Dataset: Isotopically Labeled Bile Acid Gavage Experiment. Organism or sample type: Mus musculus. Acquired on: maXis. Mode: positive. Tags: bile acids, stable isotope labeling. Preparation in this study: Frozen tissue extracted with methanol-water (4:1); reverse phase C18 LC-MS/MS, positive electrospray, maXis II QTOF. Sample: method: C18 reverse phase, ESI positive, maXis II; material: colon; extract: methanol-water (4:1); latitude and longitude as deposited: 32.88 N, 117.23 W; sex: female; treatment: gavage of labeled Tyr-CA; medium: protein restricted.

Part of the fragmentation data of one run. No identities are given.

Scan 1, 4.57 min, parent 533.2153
142.9382 100
144.9350 4
160.9512 2
413.2667 13
414.2664 4
417.2388 6
435.2402 4
531.1924 3
533.2144 12

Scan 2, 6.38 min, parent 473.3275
81.0688 4
120.9669 13
195.0008 8
313.2715 37
314.2822 4
415.2183 10
433.2324 100
434.2322 18

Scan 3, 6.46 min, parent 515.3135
86.0955 3
104.1061 29
146.9810 21
313.2735 23
314.2748 2
415.2240 3
459.2466 100
460.2493 13

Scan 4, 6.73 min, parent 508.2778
86.0956 2
104.1059 24
124.9994 5
166.0607 2
167.9778 8
184.0721 100
185.0739 5
185.9864 3
258.1091 2
327.2884 4
328.2919 2
339.2888 5
365.3044 7
447.2248 14
448.2293 4
492.3470 5
493.3555 2
508.2773 9

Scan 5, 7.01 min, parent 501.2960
120.9664 5
145.9980 2
164.0066 3
176.9913 7
195.0020 8
341.3029 44
342.3093 4
363.2954 2
381.2954 8
443.2560 10
461.2635 100
462.2668 18
463.2827 2

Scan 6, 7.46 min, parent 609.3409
200.9516 12
300.8975 3
607.3190 4
609.3394 100

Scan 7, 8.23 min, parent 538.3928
99.1165 5
128.9533 12
137.1332 6
142.0247 16
173.0222 7
200.9519 43
216.9238 10
256.2621 20
257.2693 7
283.2645 18
284.2571 6
284.2928 11
311.2906 21
366.3683 17
397.3685 100
398.3697 47
523.3995 5

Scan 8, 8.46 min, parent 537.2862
95.0830 6
128.9549 6
142.0257 5
163.0728 5
200.9511 20
223.0620 15
225.0406 16
256.2620 15
257.2646 7
281.0503 8
283.2646 17
285.0084 15
286.0071 11
299.0603 23
300.0685 5
311.2942 14
355.0672 32
356.0704 16
357.0674 6
371.1049 6
436.2556 6
449.2298 7
450.2381 5
507.2777 10
508.2766 6
509.2925 17
535.2707 63
537.2853 100

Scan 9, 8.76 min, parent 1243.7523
138.0551 3
144.0655 4
158.9629 3
168.0647 4
186.0745 24
204.0853 47
205.0881 2
226.9511 5
366.1385 100
367.1398 11
368.1451 3
518.4801 4
536.5024 8
537.5054 3
780.5535 3
782.5735 3
860.6003 2
902.7686 2
1151.8993 2
1226.7349 2

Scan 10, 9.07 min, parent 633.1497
123.0388 6
139.0760 6
158.9617 9
184.8881 6
226.9519 34
237.1083 8
267.1167 7
291.9008 6
294.9365 6
631.4402 5
631.4910 5
633.1499 100

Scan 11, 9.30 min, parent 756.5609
86.0960 1
146.9801 2
158.9638 1
184.0723 33
185.0763 2
226.9499 2
697.4783 1
756.5604 100

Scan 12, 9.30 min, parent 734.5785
184.0725 37
200.9515 3
226.9506 3
252.2671 4
264.2688 18
265.2545 8
266.2587 3
272.2583 10
282.2791 51
283.2839 11
300.2890 24
301.2924 6
314.2693 4
318.3002 4
344.2830 2
506.4937 2
518.4935 4
536.5027 19
537.5057 5
554.5154 100
555.5171 40
556.5217 7
572.5260 41
573.5296 14
574.5300 3
734.5759 2

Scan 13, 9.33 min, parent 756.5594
90.9757 2
146.9805 3
184.0726 100
185.0770 4
216.9221 3
226.9501 5
573.4849 2
697.4758 2
756.5601 75

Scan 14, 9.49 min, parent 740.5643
128.9525 1
137.0600 1
146.9796 1
158.9622 1
165.0894 1
184.0742 7
197.0778 1
200.9500 8
216.9245 2
226.9521 3
264.9249 1
326.9083 1
336.9245 3
368.8846 1
404.9146 1
472.9048 1
528.3523 2
529.3489 1
578.5095 7
579.5157 2
679.5087 1
737.4908 1
738.5572 1
740.5666 100

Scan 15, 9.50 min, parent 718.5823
90.9764 6
123.0419 5
158.9646 9
174.9516 10
184.0723 37
195.1033 4
200.9487 15
209.0766 4
216.9218 4
226.9490 11
242.9395 6
254.2492 7
254.2858 4
264.2705 6
266.2831 10
267.2863 4
272.2605 10
282.2811 5
284.2932 39
285.2957 9
310.9267 10
320.8633 5
326.3054 7
378.8226 4
378.9130 12
381.2932 3
520.5087 26
521.5107 10
536.5042 5
538.5186 100
539.5219 52
540.5336 10
556.5291 70
557.5338 17
558.5327 8
715.5381 7

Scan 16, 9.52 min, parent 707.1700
128.9531 1
158.9601 3
184.0731 10
185.0789 1
200.9530 7
207.1388 1
216.9195 2
226.9506 4
232.9117 1
243.9372 1
253.1018 1
336.9229 2
367.1676 1
436.8791 1
437.1936 1
707.1680 100

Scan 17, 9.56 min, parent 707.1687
90.9774 7
158.9624 7
174.9515 7
184.0714 43
197.0777 4
200.9516 24
205.0476 4
209.0778 11
216.9224 6
226.9500 36
242.9394 6
243.9397 5
264.9261 4
265.1009 6
285.1302 4
300.8949 4
336.9274 5
368.8865 4
378.9131 5
705.4268 4
705.4897 4
707.1677 100

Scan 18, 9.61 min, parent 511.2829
90.9774 4
123.0401 5
142.9370 100
144.9339 9
147.1127 4
148.9808 4
158.9598 7
181.0808 4
184.8916 6
185.8855 4
213.1068 4
221.1121 4
256.2618 16
283.2623 22
295.1480 4
308.1669 4
323.1463 4
386.2689 15
387.2727 3
509.2637 7

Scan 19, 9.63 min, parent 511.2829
90.9758 5
109.0971 2
128.9550 2
142.9376 100
144.9363 5
147.1148 2
158.9635 4
193.0859 2
209.0750 3
235.1276 3
256.2634 16
257.2676 3
267.1183 2
283.2639 8
311.3022 3
509.2446 4
511.2786 3

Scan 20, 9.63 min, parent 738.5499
90.9754 1
123.0416 1
164.9201 1
184.0714 3
200.9520 2
216.9225 1
226.9509 2
237.1124 1
484.3302 1
595.4651 1
735.4976 1
735.5681 1
738.5489 100

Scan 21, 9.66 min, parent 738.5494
90.9764 2
158.9657 4
164.9194 8
179.1015 2
184.0721 15
185.0770 3
197.0757 2
198.9564 2
200.9514 15
216.9222 6
223.0896 2
226.9517 12
264.9268 3
274.8649 2
309.1364 2
310.9257 2
328.8957 2
597.4873 5
599.4992 2
735.4811 2
736.4949 2
738.5483 100

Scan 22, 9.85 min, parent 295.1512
90.9764 100
158.9627 27
179.0642 13
181.0808 8
195.0961 10
221.1145 9
226.9520 13
235.1288 6
237.1134 9
293.1327 7

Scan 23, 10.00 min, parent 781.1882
86.0974 2
90.9751 3
123.0400 2
146.9823 7
158.9631 4
174.9509 3
184.0722 100
185.0780 5
200.9510 5
216.9225 8
218.9204 2
226.9513 17
237.1099 2
243.9408 3
310.9265 8
368.8839 3
378.9141 5
469.3583 3
575.5013 2
599.5059 5
721.4650 2
723.4988 4
724.5024 2
779.5021 2
779.5873 3
781.1865 69

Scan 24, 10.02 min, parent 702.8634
90.9758 2
158.9623 25
165.0592 3
184.0723 11
185.0797 2
195.1009 2
197.0767 3
200.9503 9
203.0348 2
209.0797 4
216.9196 5
221.1125 2
226.9505 100
228.9572 3
243.9459 2
254.1107 2
262.1842 2
267.1156 2
284.2941 2
294.9387 5
298.9677 3
361.3259 2
362.9254 16
430.9164 4
522.5275 4
523.5272 4
541.5410 3
564.4974 11
565.5048 4
634.4759 2
645.3703 2
672.3853 3
699.4185 2
700.4182 2
700.5205 2

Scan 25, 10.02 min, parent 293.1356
90.9764 100
123.0382 9
158.9639 44
179.0679 6
181.0776 6
195.1011 8
226.9521 14
235.0955 7
237.1097 17
291.1230 5
291.1592 8

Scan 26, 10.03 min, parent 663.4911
90.9778 2
123.0407 1
128.0329 3
137.0576 1
153.0557 1
158.9623 4
190.9220 2
193.0831 2
200.9514 9
216.9205 3
226.9493 8
252.8758 1
323.1395 2
326.8997 1
334.2311 1
336.9264 2
378.9146 1
388.8474 1
401.3098 1
403.2570 2
421.2667 10
422.2692 3
435.2916 2
437.1994 1
551.3331 1
558.4479 2
576.4593 13
577.4623 5
578.4647 1
594.5040 9
595.5089 2
602.5018 2
645.4847 4
647.4985 1
661.4600 1
663.4913 100

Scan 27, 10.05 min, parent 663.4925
90.9772 5
123.0424 6
128.9523 9
138.0636 6
158.9621 16
164.9195 8
179.0660 4
181.0797 8
197.0772 11
198.9518 5
200.9511 26
201.9534 4
216.9222 18
226.9493 36
252.8762 7
258.9076 5
264.9312 8
320.8628 5
323.1462 5
326.8970 8
336.9313 6
362.9202 4
367.1673 4
401.1856 4
421.2637 22
422.2762 4
435.2831 6
457.3293 10
523.4783 4
576.4598 15
577.4469 8
594.5063 8
595.5187 5
661.3492 4
663.4940 100

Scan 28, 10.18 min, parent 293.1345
90.9763 100
123.0427 6
158.9631 24
163.1086 4
179.0679 14
235.0969 9
237.1079 7
291.1550 7

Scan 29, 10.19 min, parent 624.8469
90.9764 6
158.9630 9
200.9512 11
216.9213 17
218.9178 5
226.9514 25
289.9419 3
393.9740 3
475.9960 2
477.9861 5
540.0032 14
558.0127 3
621.4214 2
622.0270 100
623.0310 15

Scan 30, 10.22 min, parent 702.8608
90.9762 6
123.0404 3
158.9620 25
175.0321 2
184.0713 6
200.9516 10
209.0739 2
216.9208 6
226.9505 100
227.9566 3
232.9091 2
235.1302 3
287.1914 3
294.9355 7
299.0000 2
362.9233 12
427.2504 4
428.2641 3
430.9192 6
458.2612 2
669.4761 14
670.4915 6
671.4759 4
699.4886 22
699.9935 2
700.4899 14
